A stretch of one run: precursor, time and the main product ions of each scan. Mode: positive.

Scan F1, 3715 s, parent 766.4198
{"mz": [184.1217,264.3102,295.3649,441.3745,468.7429,586.6426,619.6806,624.5326,641.6919,642.7343,668.6718,707.6440,723.6697,747.7563], "intensity": [40,38,19,16,18,51,16,18,100,18,23,18,17,22]}

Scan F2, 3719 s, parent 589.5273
{"mz": [266.2436,267.2230,307.2510,324.2242,340.3820,504.5197,517.6071,518.4953,544.6935,571.6620,572.5967,573.5637], "intensity": [100,23,11,7,11,9,6,10,5,12,47,27]}

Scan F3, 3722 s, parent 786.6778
{"mz": [184.0006,208.0010,579.5975,624.7451,645.6782,664.1664,665.7943,688.7983,727.6602,743.6455,768.7802], "intensity": [100,5,5,25,19,3,3,4,17,39,9]}

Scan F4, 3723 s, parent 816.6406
{"mz": [184.0543,475.8505,531.7643,631.4694,673.5934,675.5309,741.9653,756.5099,757.7325,758.4558,773.6631,780.9492,788.6097,800.6471], "intensity": [100,11,11,17,5,9,9,4,13,6,22,4,4,4]}

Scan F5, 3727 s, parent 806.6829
{"mz": [264.2853,278.2676,614.6877,626.7053,628.6471,644.6909], "intensity": [36,4,3,100,12,32]}

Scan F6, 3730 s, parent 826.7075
{"mz": [184.1429,545.6545,586.5756,646.2416,646.9197,663.8070,664.8673,685.8337,767.7727,782.6766,783.6453,799.5902,803.5280,809.0345], "intensity": [74,21,31,26,34,31,80,22,100,31,28,43,18,44]}

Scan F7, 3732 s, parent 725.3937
{"mz": [333.3302,339.9594,351.3348,706.9391,708.2794], "intensity": [23,22,100,4,56]}

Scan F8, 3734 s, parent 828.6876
{"mz": [184.0289,224.0910,576.5469,618.7036,635.9170,666.5857,730.5828,769.6193,770.7118,784.0685,785.5919,794.6602,810.5217,811.4940], "intensity": [67,14,11,18,10,18,15,100,16,18,11,13,36,13]}

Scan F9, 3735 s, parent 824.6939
{"mz": [107.9829,146.9807,184.0727,217.8142,262.2545,263.2544,264.2684,452.0714,513.7370,535.1833,616.4725,619.5989,683.5975,765.5685], "intensity": [14,46,100,15,23,26,17,14,16,14,15,28,28,97]}

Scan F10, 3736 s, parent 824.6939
{"mz": [644.7222,646.7770,660.9324,661.7752,662.8553,683.7004,765.6106,766.2826,781.7246,791.6910,806.9293], "intensity": [10,4,3,5,13,7,100,5,5,4,14]}

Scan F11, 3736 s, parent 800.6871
{"mz": [183.9828,620.7007,638.5712,659.6958,737.8170,741.7599,757.6658,782.7286], "intensity": [21,7,5,32,3,5,8,100]}

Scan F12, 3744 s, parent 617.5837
{"mz": [264.2080,265.2728,279.1979,289.2985,305.2144,307.2965,309.2274,311.2858,335.0710,545.6276,588.4273,599.7545,600.7098,617.5906], "intensity": [14,6,9,7,14,43,6,6,5,6,8,33,8,100]}

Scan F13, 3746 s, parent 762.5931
{"mz": [183.9563,184.9357,392.2938,393.2899,394.2960,395.3509,577.5851,620.6500,621.6389,744.5692], "intensity": [100,7,5,6,8,4,7,3,22,6]}

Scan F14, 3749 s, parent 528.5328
{"mz": [135.1195,247.2192,262.1461,269.3011,357.1324,402.4292,418.6792,419.2897,428.4695,472.4021,481.4104,487.5443,510.4504,511.5369], "intensity": [27,23,30,42,58,36,23,12,19,16,10,100,21,70]}

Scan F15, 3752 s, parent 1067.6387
{"mz": [417.2818,731.2503,787.3267,843.3896,899.4521,955.5164,1011.5768], "intensity": [5,4,26,99,100,76,9]}

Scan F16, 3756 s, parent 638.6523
{"mz": [184.0384,283.2222,311.3199,328.1704,404.3549,439.2178,582.3154,583.1503,593.7313,594.6138,596.2028,609.6916,613.6202,620.6590], "intensity": [10,38,59,16,14,16,46,12,15,12,23,16,11,100]}

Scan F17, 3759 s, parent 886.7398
{"mz": [184.0724,238.2880,252.2674,264.2679,282.2792,346.2136,384.3810,618.6201,630.6154,648.6282,709.6693], "intensity": [6,3,16,100,11,3,5,11,39,15,3]}

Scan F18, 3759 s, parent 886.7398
{"mz": [527.1993,630.7876,724.5398,850.6776,851.8955], "intensity": [3,4,8,100,13]}

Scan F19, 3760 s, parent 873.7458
{"mz": [124.9994,184.0728,185.0766,186.0772], "intensity": [3,100,28,19]}

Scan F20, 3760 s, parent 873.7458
{"mz": [183.9550,185.0110,186.0310,379.1161,427.3751,466.4304,506.2903,592.5592,661.6752,771.2097,826.8271,843.5243,854.8413,855.9012], "intensity": [84,30,46,15,19,50,51,23,29,16,17,21,20,100]}

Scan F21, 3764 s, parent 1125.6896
{"mz": [474.2108,475.3486,549.2499,914.0234,1066.1099,1067.8867,1079.0487,1091.6508,1094.3910,1106.8074], "intensity": [50,19,86,92,100,67,49,28,41,80]}

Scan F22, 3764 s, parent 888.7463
{"mz": [649.7928,650.7236,811.7267,812.8018,830.7753,888.7517], "intensity": [8,8,17,100,18,13]}

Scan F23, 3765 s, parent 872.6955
{"mz": [183.9676,185.0039,186.0340,429.3632,466.4001,504.4461,506.4033,854.1191,854.8025], "intensity": [100,29,5,3,7,3,6,4,6]}

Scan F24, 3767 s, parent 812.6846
{"mz": [620.7250,630.7268,631.7347,632.7073,633.6786,634.6782,648.6731,649.7073,650.6868], "intensity": [6,14,29,100,4,10,6,13,46]}

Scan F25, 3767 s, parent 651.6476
{"mz": [133.0561,157.1750,183.1851,211.0635,251.1966,266.3201,293.2782,341.3921,342.2816,559.5931,605.8973,621.7901,631.6472,633.7479], "intensity": [7,5,6,10,6,9,7,27,5,7,5,37,10,100]}

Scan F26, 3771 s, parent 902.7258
{"mz": [314.2003,335.2069,496.3626,504.5105,530.6802,592.4187,603.5349,682.8666,841.9850,843.7848,846.5377,866.9458,884.7073,885.7689], "intensity": [30,31,84,50,42,32,56,41,51,63,32,51,100,69]}

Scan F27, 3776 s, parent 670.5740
{"mz": [268.3055,385.3575,415.1763,512.5121,583.5804,606.7173,607.5857,610.3895,612.7011,625.6331,634.7530,635.6519,652.6511,653.7077], "intensity": [10,23,5,4,4,11,51,5,4,80,10,5,100,21]}

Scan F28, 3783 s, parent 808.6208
{"mz": [183.9981,264.3273,417.3972,448.4627,616.6145,628.6406,630.6774,645.9539,646.7646,648.7735,684.5927,749.6620,765.7220,790.7767], "intensity": [4,4,4,10,8,100,46,4,39,6,18,4,10,7]}

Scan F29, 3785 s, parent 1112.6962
{"mz": [444.2769,489.4475,490.4566,506.4163,818.5917,824.3740,899.6168,917.0018,941.0012,956.7795,1031.9603,1067.8877,1077.4824,1094.7175], "intensity": [10,13,18,13,9,15,21,8,15,12,29,100,11,71]}

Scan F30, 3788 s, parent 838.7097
{"mz": [95.0856,146.9811,184.0728,207.9976,264.2692,278.2843,290.2841,291.2865,292.2907,653.5457,654.6102,655.6199,658.6373,779.6121], "intensity": [6,14,100,9,6,9,33,39,5,10,5,54,8,20]}

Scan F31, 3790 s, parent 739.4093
{"mz": [339.9941,347.3846,365.3963,483.5311,721.8307,722.4740], "intensity": [20,30,100,5,11,40]}

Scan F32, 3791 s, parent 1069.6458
{"mz": [670.9965,788.3331,789.3420,844.3906,845.4012,900.4574,901.4598,956.5216,957.5214,1054.7394], "intensity": [3,4,4,8,15,17,56,26,100,3]}

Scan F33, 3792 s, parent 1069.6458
{"mz": [956.6503,957.6067,1012.7772,1013.6949], "intensity": [3,11,16,100]}

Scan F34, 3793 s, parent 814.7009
{"mz": [184.0671,629.6154,633.7317,634.7317,652.7410,673.6239,716.6277,771.5638,796.7413], "intensity": [6,11,3,9,3,14,5,13,100]}

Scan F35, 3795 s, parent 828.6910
{"mz": [184.9507,283.1212,575.5671,648.6470,654.6243,665.8196,687.6803,741.6838,771.6550,784.9702,801.6128,817.6276], "intensity": [6,19,48,47,59,22,100,49,18,36,15,70]}

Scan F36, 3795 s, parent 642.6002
{"mz": [262.1894,264.3307,265.2615,292.3429,293.2827,328.9441,446.4513,514.4342,530.2759,560.5723,586.3219,612.5594,624.8218,642.6077], "intensity": [2,4,6,2,1,1,1,1,2,2,1,1,14,100]}

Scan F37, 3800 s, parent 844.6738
{"mz": [184.0865], "intensity": [100]}

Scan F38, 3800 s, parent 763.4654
{"mz": [183.9950,184.9197,322.0326,371.2004,408.1788,507.5828,623.4877,666.8905,718.9067,720.3179,727.8779,728.7699,746.0890,747.3398], "intensity": [81,31,10,15,51,13,100,12,10,12,10,11,23,26]}

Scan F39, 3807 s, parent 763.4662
{"mz": [184.0355,185.1437,281.0804,283.0898,357.0243,431.1864,432.1129,433.2324,505.1233,506.1483,507.2435,508.2991,744.9137,745.9205], "intensity": [100,12,8,11,7,7,9,6,5,6,7,7,7,6]}

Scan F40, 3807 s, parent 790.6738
{"mz": [184.0840,185.2108,357.3594,532.7623,605.7067,610.5225,611.8273,649.7396,667.9316,675.7380,693.5348,747.7965,748.7811,772.7136], "intensity": [100,6,7,9,35,13,7,50,12,8,6,24,8,21]}

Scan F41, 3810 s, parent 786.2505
{"mz": [184.0961,363.2775,589.2026,605.4418,606.4418,622.7383,686.8781,726.7179,730.3392,743.5427,747.9142,754.6832,757.9153,768.7864], "intensity": [100,24,39,44,21,23,46,23,20,48,39,11,17,60]}

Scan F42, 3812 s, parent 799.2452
{"mz": [264.2143,265.2166,266.1696,267.2499,615.6847,616.6560,617.6172,618.6704,619.8102,620.7888,633.6479,634.7877,635.7822,636.7004], "intensity": [28,48,24,10,20,60,55,100,18,9,7,26,14,38]}

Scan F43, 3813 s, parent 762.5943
{"mz": [184.0056,185.0557,281.0243,282.0479,283.0157,284.0490,430.1155,431.0796,432.2520,433.1195,505.1472,506.1876,507.1728,621.6637], "intensity": [100,8,14,9,17,6,4,11,6,9,18,13,18,4]}

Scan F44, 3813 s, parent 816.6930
{"mz": [183.9557,185.0402,630.8726,631.6448,637.8280,643.8035,675.6938,718.6823,751.7202,773.5372,798.7584], "intensity": [100,4,4,23,7,3,14,19,4,5,43]}

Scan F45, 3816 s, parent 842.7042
{"mz": [184.0557,594.4431,637.1536,657.7358,672.5579,700.7963,703.3510,740.7606,749.7230,787.4766,819.2898,824.0355,825.1018,826.2388], "intensity": [23,11,43,34,31,11,31,54,75,87,18,80,100,46]}

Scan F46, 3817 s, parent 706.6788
{"mz": [184.0503,393.3690,409.3401,454.4064,565.7167,577.3475,579.5466,580.3801,630.7731,634.6699,643.5709,648.7489,688.6360,689.7070], "intensity": [67,11,10,10,48,14,37,100,25,12,15,76,67,18]}

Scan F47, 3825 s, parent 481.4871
{"mz": [388.4652,406.4155,407.4176,408.3800,425.4402,426.4448,427.4640], "intensity": [4,16,14,3,14,100,66]}

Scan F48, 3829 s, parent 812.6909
{"mz": [120.9658,184.0728,185.0765,186.0772,207.9974,252.2673,264.2679,265.2709,266.2747,605.5483,627.5330], "intensity": [11,100,14,4,69,3,16,14,4,14,7]}

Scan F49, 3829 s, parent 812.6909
{"mz": [208.0107,605.6511,630.7460,631.6957,632.7316,634.6558,648.4520,649.5560,650.7891,671.4896,714.4736,790.5819,794.8055,812.6836], "intensity": [16,15,7,46,100,6,6,5,45,8,12,10,10,73]}

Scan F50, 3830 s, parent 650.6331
{"mz": [141.0914,169.1447,171.1548,201.1169,209.0755,239.2473,267.2232,325.3395,341.3967,364.3563,384.4149,605.7194,632.6784,633.5181], "intensity": [4,4,4,5,4,3,7,4,39,4,5,3,100,7]}

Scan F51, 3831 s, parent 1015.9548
{"mz": [389.3045,402.3821,428.3306,629.7353,630.5994,707.6128,708.5657,733.6656,734.5538,792.3490,896.0125,979.8180,996.9080,997.8660], "intensity": [100,36,77,32,47,52,56,48,24,32,28,23,53,86]}

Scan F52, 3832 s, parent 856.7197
{"mz": [237.1079,306.0578,393.3613,449.5453,544.5352,650.5525,673.4117,730.1484,769.6954,810.7799,812.6111,821.1766,828.8975,838.7389], "intensity": [28,42,27,62,27,28,61,57,88,26,55,45,48,100]}

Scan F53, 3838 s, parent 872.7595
{"mz": [124.9996,184.0729,185.0766,186.0772,634.6483], "intensity": [3,100,19,6,13]}

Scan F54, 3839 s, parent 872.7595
{"mz": [184.0878,184.9941,590.7914,597.4235,598.6058,599.5997,652.7959,673.4746,687.5922,801.7412,802.7184,813.6440,814.8416,854.9021], "intensity": [20,12,5,5,100,12,9,4,5,4,5,5,5,9]}

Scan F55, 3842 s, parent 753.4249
{"mz": [339.9835,361.3572,379.3643,392.2964,736.3083], "intensity": [18,31,100,4,38]}

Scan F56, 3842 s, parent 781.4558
{"mz": [265.1054,292.2791,406.3291,414.4069,557.4995,600.8080,601.8280,616.4053,618.4440,619.6302,684.0491,721.7236,736.8735,737.7477], "intensity": [88,30,60,33,32,51,86,46,46,100,25,27,45,26]}

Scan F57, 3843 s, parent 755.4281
{"mz": [339.9972,361.4006,362.3955,363.3885,379.3438,380.3677,381.4489,614.6544,695.5641,696.7405,711.5885,736.7897,737.9199,738.5310], "intensity": [13,36,24,37,100,88,85,12,17,15,10,20,36,90]}

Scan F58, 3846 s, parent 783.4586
{"mz": [184.1498,390.1652,533.0591,590.5898,603.7195,620.8019,621.7318,642.6727,720.9841,723.6353,724.5885,765.6567], "intensity": [36,5,14,12,59,11,100,7,6,38,39,9]}

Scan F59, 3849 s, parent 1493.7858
{"mz": [91.0540,95.0853,105.0696,119.0852,133.1010,176.9919,184.0726,203.1789,256.9578,274.9685,311.2572,337.2724,597.4852,623.5012], "intensity": [5,6,4,4,4,4,10,6,12,100,13,9,18,17]}

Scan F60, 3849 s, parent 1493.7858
{"mz": [597.5748,621.5876,623.6495,853.6168,871.4730,872.6082,873.4819,879.5223,895.4840,896.8713,897.5205,898.1570,921.5737,945.4946], "intensity": [23,4,23,5,100,5,4,5,11,11,100,6,4,4]}

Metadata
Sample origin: Mus musculus
MS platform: LTQ Orbitrap Velos
Study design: Lipidomics of C57BL/6J mouse cortex after infection with wild-type West Nile virus, an E218A mutant, or mock inoculation with PBS. Samples were collected at 1, 2, 4 and 6 days after infection with 5 mice per group.
Method: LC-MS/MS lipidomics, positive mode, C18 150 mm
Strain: C57BL/6J
Treatment: wild-type West Nile virus
Extract: MPLEx chloroform/methanol, lipid phase
Time: 2 days
Material: brain cortex
Project: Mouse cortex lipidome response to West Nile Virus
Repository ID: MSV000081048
